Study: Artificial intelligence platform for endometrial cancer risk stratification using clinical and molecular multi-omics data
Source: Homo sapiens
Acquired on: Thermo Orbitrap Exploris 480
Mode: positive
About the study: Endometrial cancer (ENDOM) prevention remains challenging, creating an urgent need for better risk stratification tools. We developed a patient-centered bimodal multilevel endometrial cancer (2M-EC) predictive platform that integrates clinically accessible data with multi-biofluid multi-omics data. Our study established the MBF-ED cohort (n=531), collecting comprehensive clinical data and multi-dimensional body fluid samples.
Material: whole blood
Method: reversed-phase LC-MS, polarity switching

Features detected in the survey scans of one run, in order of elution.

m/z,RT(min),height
280.154,3.82,3.2e6
318.191,3.82,1.6e6
167.034,3.82,1.0e6
229.008,3.82,5.0e5
225.110,3.82,4.5e5
349.183,3.83,2.5e6
327.201,3.83,2.3e6
344.228,3.83,1.9e6
365.157,3.83,5.5e5
90.526,3.85,2.5e6
318.161,3.87,3.9e6
88.023,3.87,2.1e6
80.050,3.87,1.9e6
384.133,3.87,1.9e6
261.104,3.87,7.4e5
785.054,3.87,7.3e5
413.162,3.87,7.0e5
333.144,3.87,5.7e5
177.043,3.88,3.5e6
198.989,3.88,8.1e5
83.038,3.88,6.4e5
203.113,3.88,6.0e5
212.139,3.90,6.9e5
126.022,3.90,5.4e5
263.139,3.91,1.5e6
245.186,3.91,1.3e6
86.097,3.91,1.3e6
297.144,3.91,1.1e6
180.066,3.91,6.4e5
224.029,3.91,5.9e5
348.135,3.91,5.7e5
202.047,3.91,5.1e5
70.013,3.92,3.8e6
165.051,3.92,1.5e6
81.070,3.92,9.7e5
143.995,3.92,4.8e5
289.118,3.92,4.5e5
388.254,3.93,3.6e6
393.209,3.93,2.0e6
105.034,3.93,2.0e6
371.227,3.93,1.7e6
83.536,3.93,7.3e5
409.183,3.93,5.5e5
322.990,3.93,4.8e5
420.970,3.93,4.3e5
879.694,3.94,5.5e5
371.680,3.94,5.3e5
116.986,3.95,3.3e6
175.985,3.95,1.0e6
366.206,3.95,7.9e5
530.788,3.96,1.1e6
572.711,3.96,5.9e5
652.805,3.98,1.0e6
209.115,3.98,5.3e5
70.013,4.00,3.5e6
112.076,4.00,8.6e5
104.992,4.01,2.1e6
453.210,4.01,5.4e5
432.280,4.02,4.2e6
71.029,4.02,2.2e6
437.235,4.02,1.6e6
282.279,4.02,1.3e6
415.253,4.02,1.2e6
84.044,4.03,1.3e6
309.082,4.03,8.1e5
289.118,4.03,4.5e5
672.338,4.03,4.4e5
287.100,4.04,6.1e6
265.119,4.04,5.3e6
90.526,4.04,2.2e6
130.050,4.04,1.6e6
248.092,4.04,5.0e5
218.970,4.05,2.1e6
104.992,4.07,1.8e6
197.001,4.07,7.5e5
828.088,4.07,4.3e5
476.306,4.08,4.6e6
90.526,4.08,2.5e6
481.262,4.08,1.2e6
176.023,4.08,1.0e6
245.132,4.08,9.7e5
204.061,4.08,7.4e5
459.280,4.08,7.3e5
710.078,4.08,4.9e5
347.123,4.08,4.3e5
586.286,4.08,4.2e5
70.013,4.13,3.4e6
116.986,4.13,3.2e6
319.165,4.13,1.8e6
98.512,4.13,1.0e6
181.097,4.13,5.2e5
117.022,4.14,7.8e5
520.802,4.14,7.1e5
520.332,4.15,4.2e6
90.526,4.15,2.5e6
358.201,4.15,1.7e6
215.125,4.15,1.4e6
525.288,4.15,1.0e6
151.112,4.15,4.8e5
124.024,4.16,2.4e6
